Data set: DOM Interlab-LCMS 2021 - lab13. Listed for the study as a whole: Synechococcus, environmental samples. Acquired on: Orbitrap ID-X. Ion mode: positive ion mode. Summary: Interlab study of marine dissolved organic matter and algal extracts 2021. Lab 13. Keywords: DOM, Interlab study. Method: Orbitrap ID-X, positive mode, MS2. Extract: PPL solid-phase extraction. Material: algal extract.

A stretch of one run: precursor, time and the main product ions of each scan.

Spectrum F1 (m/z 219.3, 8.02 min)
strong (>30%): 178.3 219.4
medium (5-30%): 57.1 115.1 142.2 157.3 173.3 175.3 201.3 219.3
weak (<5%): 56.0 93.1 129.2 145.2 146.8 178.1 203.3 219.4

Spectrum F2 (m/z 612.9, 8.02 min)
strong (>30%): 189.3 227.4 245.4 415.6
medium (5-30%): 97.2 125.2 171.3 173.5 228.4 246.4 397.6 398.6 416.6
weak (<5%): 415.6

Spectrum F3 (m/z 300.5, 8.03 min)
strong (>30%): 225.3 265.4 283.4
medium (5-30%): 99.2 109.2 113.2 114.2 123.2 173.5 181.3 181.3 205.3 207.3 223.4 247.4 300.5

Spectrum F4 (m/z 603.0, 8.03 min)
strong (>30%): 215.3
medium (5-30%): 89.1 133.2 173.5 216.3 259.4 303.5 347.6 567.9 568.9 585.9 603.0
weak (<5%): 177.3 391.6 586.9

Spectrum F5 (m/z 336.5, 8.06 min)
strong (>30%): 336.6
medium (5-30%): 71.2 89.1 93.2 113.2 151.2 164.2 173.5 173.5 192.4 208.3 216.9 247.5 318.5 318.6 319.6 336.5 336.6

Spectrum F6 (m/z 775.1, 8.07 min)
strong (>30%): 173.5 213.3 231.4 415.6
medium (5-30%): 121.6 125.1 137.6 142.9 159.2 169.5 178.6 180.0 239.3 259.4 382.8 431.1 509.1 672.8

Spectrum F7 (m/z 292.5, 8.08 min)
strong (>30%): 274.5 292.5
medium (5-30%): 173.5 246.4 246.5 251.3 292.5
weak (<5%): 57.1 107.2 109.2 131.2 153.2 193.3 251.4 257.4 275.5 275.5 292.4

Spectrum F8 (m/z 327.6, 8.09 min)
strong (>30%): 327.6
medium (5-30%): 100.2 101.2 109.2 155.3 281.5 327.4 327.5
weak (<5%): 92.0 95.2 105.2 146.8 169.3 173.5 233.3 282.5 291.5 327.5

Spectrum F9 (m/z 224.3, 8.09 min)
strong (>30%): 93.2 114.1 132.1 160.1 165.2 224.4
medium (5-30%): 58.1 60.1 73.0 79.1 91.1 95.1 121.2 142.1 155.1 156.1 183.2 201.2

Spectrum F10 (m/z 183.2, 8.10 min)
strong (>30%): 114.1 119.1 132.1 155.1
medium (5-30%): 57.0 60.0 73.0 91.0 95.2 123.2 142.1 142.1 160.1 173.5 183.2
weak (<5%): 123.2 173.5 183.4

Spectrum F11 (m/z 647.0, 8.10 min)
strong (>30%): 215.3
medium (5-30%): 89.1 173.5 173.5 216.3 259.4 303.5 347.5 612.0 613.0 647.0
weak (<5%): 97.2 126.7 133.2 197.3 270.3 481.8 512.1

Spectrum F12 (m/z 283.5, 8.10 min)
strong (>30%): 115.2 283.5
medium (5-30%): 67.1 69.1 81.2 95.2 97.2 107.2 109.2 151.3 183.3 283.5
weak (<5%): 99.1 121.2 127.2 135.3 146.9 146.9

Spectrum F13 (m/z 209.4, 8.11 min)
strong (>30%): 109.2
medium (5-30%): 67.1 69.1 107.2 121.2 127.2 149.3 191.3
weak (<5%): 71.1 81.2 93.2 151.3 173.3 209.4

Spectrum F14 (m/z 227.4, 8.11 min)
strong (>30%): 109.2
medium (5-30%): 67.1 69.1 71.1 93.2 107.2 121.2 127.2 133.2 149.3 173.3 191.3 209.4
weak (<5%): 85.1 147.3 151.3

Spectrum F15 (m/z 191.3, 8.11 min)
strong (>30%): 121.2 133.2 135.2 147.3 149.3 173.3 191.3
medium (5-30%): 69.1 71.1 93.2 95.2 97.2 105.2 107.2 119.2 131.2
weak (<5%): 106.1

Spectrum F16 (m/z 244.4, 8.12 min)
strong (>30%): 109.2 127.2 209.4
medium (5-30%): 71.1 85.1 93.2 107.2 121.2 133.2 149.3 151.3 173.3 191.3 244.4
weak (<5%): 67.1 69.1

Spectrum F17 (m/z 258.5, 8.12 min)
strong (>30%): 109.2 127.2 191.3 209.4
medium (5-30%): 67.1 86.2 93.2 107.2 113.2 121.2 133.2 149.3 173.3 173.5 227.4 258.5
weak (<5%): 238.0

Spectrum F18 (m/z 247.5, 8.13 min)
strong (>30%): 206.4 247.5
medium (5-30%): 173.5 247.4 247.5
weak (<5%): 85.8 89.9 93.2 99.1 143.2 146.8 163.3 187.3 188.5 189.3 206.4 229.3 245.2

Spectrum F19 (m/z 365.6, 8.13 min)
strong (>30%): 365.6
medium (5-30%): 173.5 266.4 365.6 365.6 365.6
weak (<5%): 99.1 100.2 109.2 134.5 148.9 165.3 234.3 235.8 276.5 347.5 365.5 365.5

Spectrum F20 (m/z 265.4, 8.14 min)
strong (>30%): 99.1 191.3 229.3 247.4 265.4 265.5
medium (5-30%): 100.9 119.2 129.1 135.2 161.3 163.2 173.5 187.3 207.3 207.3 209.3 265.5

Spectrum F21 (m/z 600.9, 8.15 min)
strong (>30%): 247.5 265.5 339.6 357.7
medium (5-30%): 81.2 83.2 95.2 97.2 109.2 121.2 135.3 165.1 173.5 248.5 266.5 283.5 340.6 358.7

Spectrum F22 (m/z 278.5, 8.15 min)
strong (>30%): 219.3 278.5
medium (5-30%): 151.2 164.3 166.3 201.2 214.1 246.4 260.5 278.5
weak (<5%): 149.2 170.1 173.5 218.4 232.4 237.2 246.4 261.4

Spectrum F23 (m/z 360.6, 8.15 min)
strong (>30%): 129.1 142.3 173.3 173.5 187.3 360.6
medium (5-30%): 109.2 130.8 139.2 155.3 160.3 185.3 196.3 225.4 228.4 246.4 325.5 360.6

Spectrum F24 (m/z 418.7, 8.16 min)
strong (>30%): 111.2 129.2 149.2 201.3 401.6
medium (5-30%): 71.2 85.2 101.2 146.8 146.9 147.2 173.5 183.3 304.2 329.5 383.6 402.6 418.6

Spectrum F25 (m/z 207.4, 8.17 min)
strong (>30%): 85.0 89.1 207.4
medium (5-30%): 55.1 57.1 103.1 121.1 126.1 144.1 151.2 162.2 167.2 207.3
weak (<5%): 119.2 133.2 147.3 173.5 207.3

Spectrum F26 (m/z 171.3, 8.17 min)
strong (>30%): 72.1 89.2 171.3
medium (5-30%): 55.1 57.1 70.1 83.2 130.2 130.3
weak (<5%): 72.0 92.9 94.6 109.0 130.3 131.1

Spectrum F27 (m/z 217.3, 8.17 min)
strong (>30%): 217.3
medium (5-30%): 115.1 138.1 177.1 195.2 217.3
weak (<5%): 56.0 65.3 65.5 133.1 134.2 160.2 161.2 173.5 174.1 199.3 204.5 213.2

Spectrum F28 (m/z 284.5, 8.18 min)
strong (>30%): 109.2 189.3 249.4 267.4 284.6
medium (5-30%): 107.2 127.2 147.2 160.0 161.3 173.5 173.5 207.3 221.4 231.0 231.4 284.5 284.5

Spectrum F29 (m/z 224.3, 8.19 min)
strong (>30%): 93.2 114.1 142.1 165.2 224.4
medium (5-30%): 57.0 58.1 60.1 79.1 91.1 98.1 119.2 121.2 132.1 155.1 156.1 160.1 183.2

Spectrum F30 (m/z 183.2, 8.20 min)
strong (>30%): 114.1 119.1
medium (5-30%): 57.0 60.0 73.0 91.0 98.1 101.1 123.2 132.1 142.1 142.1 155.1 160.1 183.4
weak (<5%): 99.1 125.2 146.8

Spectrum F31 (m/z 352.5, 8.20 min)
strong (>30%): 164.2 192.3 288.4 320.5
medium (5-30%): 99.1 203.3 221.3 257.3 260.4 289.4 317.4 321.5 334.6 352.5 352.6 352.6
weak (<5%): 93.1 127.2

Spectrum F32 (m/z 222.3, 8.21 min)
strong (>30%): 58.1 91.1 119.2 135.2 178.3 222.3 222.4 222.4
medium (5-30%): 59.1 107.2 112.1 118.2 130.1 140.1 158.1 163.2 173.5 181.3

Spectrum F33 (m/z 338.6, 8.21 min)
strong (>30%): 320.5
medium (5-30%): 173.5 288.5 321.5 338.6
weak (<5%): 135.2 298.4 338.5

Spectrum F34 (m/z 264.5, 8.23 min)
strong (>30%): 264.5
medium (5-30%): 173.5 219.4 223.4 264.4 264.5
weak (<5%): 62.9 68.9 74.6 81.2 122.0 192.4 208.4 210.3 246.4 246.4 247.4 264.4

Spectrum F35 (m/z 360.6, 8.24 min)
strong (>30%): 187.3 360.6
medium (5-30%): 70.1 71.2 99.2 109.2 129.1 142.3 155.3 160.3 173.3 173.5 225.4 228.4 246.4 342.6 360.6
weak (<5%): 105.1

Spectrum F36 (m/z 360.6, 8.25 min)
strong (>30%): 160.3 173.3 187.3 360.6 360.6
medium (5-30%): 99.2 109.2 129.1 142.3 155.3 163.2 173.5 185.3 196.3 225.4 228.4 246.4
weak (<5%): 77.0

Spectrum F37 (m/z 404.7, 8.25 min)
strong (>30%): 136.2 404.7
medium (5-30%): 137.2 173.5

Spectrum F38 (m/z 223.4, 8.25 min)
strong (>30%): 114.1 142.1 223.4
medium (5-30%): 57.0 58.1 79.1 93.2 98.1 121.2 132.1 155.1 156.1 160.1 165.2 183.2 201.2 223.4
weak (<5%): 138.1

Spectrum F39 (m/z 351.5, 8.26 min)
strong (>30%): 162.2 190.2 207.3 208.3 222.3 319.4
medium (5-30%): 99.1 208.3 209.3 221.3 223.3 233.3 288.4 317.4 320.4 351.5 351.6 351.6

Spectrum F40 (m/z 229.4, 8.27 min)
strong (>30%): 147.3 165.3 229.4
medium (5-30%): 55.1 67.1 81.2 91.1 105.2 109.2 119.2 121.2 122.1 123.2 133.2 157.3 173.5 175.3 193.3

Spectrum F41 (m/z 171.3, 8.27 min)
strong (>30%): 72.1 89.2 171.3
medium (5-30%): 55.1 70.1 83.2 130.3 131.1
weak (<5%): 52.7 57.1 70.1 79.6 100.0 108.1 112.2 130.2 143.2 149.1

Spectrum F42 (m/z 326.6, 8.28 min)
strong (>30%): 100.2 268.5 326.6
medium (5-30%): 109.2 154.3 155.3 173.5 186.3 326.5
weak (<5%): 59.1 95.2 99.1 104.1 139.2 269.5 281.5 285.6 291.5

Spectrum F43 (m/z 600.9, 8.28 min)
strong (>30%): 247.5 265.5 339.6 357.7
medium (5-30%): 83.2 95.2 109.2 121.2 135.3 149.3 173.5 173.5 266.5 283.5 340.6 358.7 403.6 565.9

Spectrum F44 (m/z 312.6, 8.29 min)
strong (>30%): 142.3 312.6
medium (5-30%): 69.1 91.1 125.2 130.2 143.3 173.5 312.5 312.5
weak (<5%): 83.2 153.2 312.6

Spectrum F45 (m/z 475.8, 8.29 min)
strong (>30%): 207.3 475.8
medium (5-30%): 99.9 100.2 116.8 130.8 137.2 146.8 146.8 146.8 146.9 173.5 181.9 208.3 212.6 215.4 233.4 475.8

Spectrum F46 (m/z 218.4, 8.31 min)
strong (>30%): 218.4
medium (5-30%): 115.1 149.3 177.1 218.4
weak (<5%): 56.0 97.1 106.2 123.2 133.1 136.1 151.2 162.3 173.5 173.5 195.2 218.3 218.4

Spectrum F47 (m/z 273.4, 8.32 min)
strong (>30%): 175.2 187.2 215.3
medium (5-30%): 57.1 115.2 117.2 205.2 273.4
weak (<5%): 99.1 107.2 173.5 197.2 273.4

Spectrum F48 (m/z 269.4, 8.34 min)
strong (>30%): 101.2 105.2 107.2 173.3 175.3 197.3 215.4 233.4 251.4
medium (5-30%): 81.2 95.2 123.2 129.2 133.2 139.2 269.4

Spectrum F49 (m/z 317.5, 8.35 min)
strong (>30%): 99.1 203.3 257.4 285.4 317.5
medium (5-30%): 59.0 127.2 157.3 165.3 167.3 173.5 173.5 175.3 221.3 229.4 243.4 257.3 268.4

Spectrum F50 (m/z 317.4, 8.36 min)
strong (>30%): 99.1 203.3 257.4 285.4 317.5
medium (5-30%): 127.2 153.3 165.3 167.3 173.5 175.3 179.9 221.3 229.4 239.4 243.4 257.3 300.5

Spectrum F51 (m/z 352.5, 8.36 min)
strong (>30%): 99.1 203.3 221.3 257.3 317.4
medium (5-30%): 127.2 165.3 167.3 173.5 175.3 179.3 239.4 275.4 288.4 318.4 352.6 352.6

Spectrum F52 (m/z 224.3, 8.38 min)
strong (>30%): 93.2 114.1 165.2 224.4
medium (5-30%): 57.0 58.1 60.1 73.0 79.1 91.1 121.2 132.1 142.1 155.1 156.1 160.1 183.2 201.2

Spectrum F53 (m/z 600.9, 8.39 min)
strong (>30%): 247.5 265.5 339.6 357.7
medium (5-30%): 81.2 83.2 95.2 121.2 135.3 149.3 173.5 173.5 248.5 266.5 283.5 340.6 358.7 565.9

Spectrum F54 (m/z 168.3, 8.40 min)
strong (>30%): 168.3
medium (5-30%): 81.2 111.2 112.2 150.3
weak (<5%): 55.1 57.1 60.9 67.1 69.1 84.2 108.2 109.2 110.2 123.2 146.8 146.9 151.3

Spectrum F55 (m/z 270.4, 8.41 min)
strong (>30%): 126.2 168.3 196.3 214.3 270.4
medium (5-30%): 70.1 86.1 101.2 150.2 163.0 167.2 173.5 173.5 174.3 252.4 252.4 270.5 270.5

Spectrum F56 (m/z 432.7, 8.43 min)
strong (>30%): 138.2
medium (5-30%): 126.2 136.2 139.2 144.2 168.2 173.5 186.3 432.7 432.7
weak (<5%): 121.2 164.3 204.6 265.2 374.1

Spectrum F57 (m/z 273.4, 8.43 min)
strong (>30%): 175.2 187.2 215.3
medium (5-30%): 57.1 59.1 95.1 99.2 115.2 117.2 232.3 273.4 273.4 273.5
weak (<5%): 99.1 173.5 173.5 232.4 273.5

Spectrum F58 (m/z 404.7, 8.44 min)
strong (>30%): 123.2 136.2 404.7
medium (5-30%): 97.2 109.2 125.2 127.2 173.5 173.5 363.5
weak (<5%): 63.0 121.2 144.5 189.0 256.2 350.0 369.6 404.6

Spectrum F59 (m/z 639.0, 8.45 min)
strong (>30%): 476.8 639.0
medium (5-30%): 173.5 173.5 477.8
weak (<5%): 87.4 89.1 93.3 105.9 140.7 271.7 343.4

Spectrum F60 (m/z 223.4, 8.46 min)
strong (>30%): 114.1 142.1 223.4 223.4
medium (5-30%): 85.1 93.2 95.2 98.1 123.2 132.1 137.2 139.2 160.1 163.3 165.3 177.3 205.3
weak (<5%): 156.1

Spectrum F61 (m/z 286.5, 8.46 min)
strong (>30%): 101.2 107.2 170.3 233.4 251.4 269.4
medium (5-30%): 95.2 105.2 123.2 127.2 129.2 133.2 173.3 197.3 215.4 268.5
weak (<5%): 85.1 149.2

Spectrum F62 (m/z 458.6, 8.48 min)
strong (>30%): 275.3 458.6
medium (5-30%): 100.2 146.9 196.2 200.2 212.3 256.3 257.3 258.3 274.3 285.4 288.4 317.5 426.6 428.6 441.7 458.7

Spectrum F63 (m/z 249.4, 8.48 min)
strong (>30%): 85.0 109.2 111.2 137.2 139.2 189.3 203.3 203.3 231.4 249.4
medium (5-30%): 97.1 119.2 121.2 133.2 161.3 173.5 175.3 213.3

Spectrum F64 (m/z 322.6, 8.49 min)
strong (>30%): 322.6
medium (5-30%): 290.5
weak (<5%): 179.3 262.5 291.5

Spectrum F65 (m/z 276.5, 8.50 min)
strong (>30%): 163.3 181.3 191.3 227.4 245.4
medium (5-30%): 111.2 115.2 121.2 135.3 139.2 145.2 153.3 209.3 241.4 259.4 276.5 276.5

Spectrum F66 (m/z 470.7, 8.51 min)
strong (>30%): 257.4 285.4 317.5 408.6 470.7
medium (5-30%): 258.4 318.5 393.6 409.6 421.6 425.7 453.7 454.7
weak (<5%): 173.5 286.4 422.6 426.7 436.6

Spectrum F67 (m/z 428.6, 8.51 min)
strong (>30%): 366.5 428.6
medium (5-30%): 173.5 257.4 285.4 317.5 362.5 367.5 379.5 383.6 411.6
weak (<5%): 71.2 101.2 111.2 129.2 254.9 387.0 393.6

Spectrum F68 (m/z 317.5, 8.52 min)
strong (>30%): 257.4 317.5
medium (5-30%): 85.1 99.1 175.3 203.3 221.3 229.4 257.3 258.4 285.4 317.5
weak (<5%): 167.3 173.5 317.5

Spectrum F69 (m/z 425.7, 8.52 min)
strong (>30%): 120.2 425.7
medium (5-30%): 81.2 101.2 123.2 135.3 149.3 172.3 173.5 173.5 177.3 187.3 209.4 361.5 408.7 425.6 425.7 425.8

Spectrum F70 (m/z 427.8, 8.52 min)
strong (>30%): 71.2 85.2 111.2 129.2 147.2 173.5 269.5 317.5 366.5
medium (5-30%): 94.0 101.2 120.2 220.3 257.4 285.4 379.5 383.6 411.6

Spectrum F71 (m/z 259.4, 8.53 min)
strong (>30%): 122.2 164.3 228.4 246.4
medium (5-30%): 79.1 81.2 94.2 121.2 136.3 140.3 146.2 182.3 186.3 192.3 210.3 245.4
weak (<5%): 146.9 237.0

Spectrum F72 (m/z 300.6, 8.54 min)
strong (>30%): 114.2 154.3 186.3
medium (5-30%): 109.2 300.6
weak (<5%): 100.2 187.3

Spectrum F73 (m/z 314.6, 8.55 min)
strong (>30%): 128.3
medium (5-30%): 69.1 149.2 168.3 186.3 314.6
weak (<5%): 129.3 173.5

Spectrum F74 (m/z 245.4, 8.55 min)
strong (>30%): 93.2 121.2 139.2 163.3 227.4 245.4
medium (5-30%): 69.1 79.1 81.2 95.2 111.2 135.3 145.2 177.1 181.3 185.3 245.4
weak (<5%): 115.1
